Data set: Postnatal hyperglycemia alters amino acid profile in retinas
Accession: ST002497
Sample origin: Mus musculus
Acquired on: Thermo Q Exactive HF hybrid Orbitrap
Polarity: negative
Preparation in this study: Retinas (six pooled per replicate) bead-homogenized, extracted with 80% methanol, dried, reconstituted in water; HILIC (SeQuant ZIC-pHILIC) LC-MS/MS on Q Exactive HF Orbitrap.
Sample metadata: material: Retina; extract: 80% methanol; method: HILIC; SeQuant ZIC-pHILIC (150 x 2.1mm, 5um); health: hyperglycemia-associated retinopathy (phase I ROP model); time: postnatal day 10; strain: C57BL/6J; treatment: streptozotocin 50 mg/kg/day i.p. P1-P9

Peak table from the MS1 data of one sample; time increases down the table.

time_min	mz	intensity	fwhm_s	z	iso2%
10.07	198.8914	2.8e4	9	-	-
10.07	252.9349	2.6e4	17	-	-
10.07	254.9328	2.6e4	15	-	-
10.07	200.8886	1.9e4	8	-	-
10.09	260.9798	1.1e5	15	1	-
10.09	74.9607	7.8e4	25	-	-
10.09	140.9181	5.9e4	20	-	-
10.09	118.9505	3.8e4	25	-	-
10.09	178.8144	3.2e4	15	-	-
10.09	218.7770	2.7e4	21	-	-
10.09	76.9577	2.6e4	23	-	-
10.09	419.0909	2.1e4	11	-	-
10.09	176.8163	2.1e4	22	-	-
10.09	357.0672	2.0e4	17	-	-
10.09	258.7324	1.8e4	11	-	-
10.09	152.9381	1.6e4	25	-	-
10.11	258.9818	1.1e5	15	-	-
10.11	212.7851	6.5e4	14	-	-
10.11	98.9476	3.8e4	14	-	-
10.11	220.7757	2.1e4	13	-	-
10.13	214.7824	1.1e5	14	-	-
10.13	134.8649	1.1e5	26	-	-
10.13	216.7800	9.8e4	15	-	-
10.13	269.9615	3.6e4	15	-	-
10.13	271.9596	3.2e4	18	-	-
10.13	319.0064	2.7e4	8	-	-
10.13	204.0327	2.6e4	13	-	-
10.13	89.0079	1.7e4	88	-	-
10.13	260.7300	1.7e4	7	-	-
10.13	273.1201	1.5e4	17	-	-
10.15	252.8836	1.1e5	13	-	-
10.15	174.8262	1.0e5	22	-	-
10.15	136.8620	1.0e5	12	-	-
10.15	176.8251	7.4e4	8	-	-
10.15	142.9161	6.8e4	20	-	-
10.15	246.0567	6.7e4	17	-	-
10.15	161.0557	4.8e4	18	-	-
10.15	138.8744	4.7e4	13	-	-
10.15	283.0296	3.4e4	11	-	-
10.15	188.0667	2.7e4	15	-	-
10.15	218.0326	2.5e4	11	-	-
10.15	218.7781	2.5e4	9	-	-
10.15	246.0195	2.4e4	17	-	-
10.15	212.8862	2.1e4	14	-	-
10.15	214.8832	1.7e4	17	-	-
10.15	330.8612	1.6e4	8	-	-
10.18	245.0064	1.2e5	22	-	-
10.18	97.9719	9.5e4	18	-	-
10.18	254.8815	9.0e4	14	-	-
10.18	132.9531	6.7e4	15	-	-
10.18	136.8763	6.1e4	11	-	-
10.18	370.0139	4.6e4	8	-	-
10.18	98.9830	3.9e4	17	-	-
10.18	180.9900	3.6e4	18	-	-
10.18	266.8036	3.5e4	14	-	-
10.18	154.8680	3.4e4	13	-	-
10.18	311.9116	3.1e4	10	-	-
10.18	140.8714	2.1e4	11	-	-
10.18	326.7593	2.1e4	11	-	-
10.18	176.9036	1.9e4	7	-	-
10.18	108.9362	1.9e4	21	-	-
10.18	304.0155	1.6e4	14	-	-
10.18	230.0662	1.6e4	11	-	-
10.18	272.7947	1.6e4	13	-	-
10.18	462.0614	1.5e4	8	-	-
10.18	269.0138	1.5e4	7	-	-
10.21	118.9170	1.2e5	11	-	-
10.21	286.9116	1.2e5	18	-	-
10.21	174.0398	1.1e5	18	-	-
10.21	238.9601	1.1e5	10	-	-
10.21	236.9622	1.1e5	10	-	-
10.21	226.9352	1.0e5	15	1	-
10.21	206.0299	1.0e5	17	-	-
10.21	312.9080	1.0e5	13	1	45
10.21	161.0081	9.5e4	15	-	-
10.21	152.8826	8.9e4	14	-	-
10.21	418.1119	8.9e4	11	1	31
10.21	209.9335	8.6e4	18	1	44
10.21	162.8380	8.3e4	18	-	-
10.21	268.8007	7.1e4	14	-	-
10.21	262.9954	7.0e4	11	-	-
10.21	244.0224	6.5e4	15	-	-
10.21	288.9086	5.6e4	13	-	-
10.21	152.8709	5.5e4	13	-	-
10.21	270.7977	4.3e4	14	-	-
10.21	329.9222	4.3e4	9	-	-
10.21	372.0120	4.3e4	7	-	-
10.21	232.9241	3.9e4	14	-	-
10.21	258.9206	2.9e4	13	-	-
10.21	212.8387	2.8e4	13	-	-
10.21	137.8909	2.7e4	14	-	-
10.21	212.9276	2.4e4	15	-	-
10.21	287.9112	2.1e4	17	-	-
10.21	201.8012	2.1e4	19	-	-
10.21	276.9312	2.0e4	10	-	-
10.21	126.9024	1.9e4	15	-	-
10.21	299.9921	1.9e4	13	-	-
10.21	336.8982	1.8e4	17	-	-
10.21	263.0882	1.8e4	7	-	-
10.21	120.0555	1.8e4	12	-	-
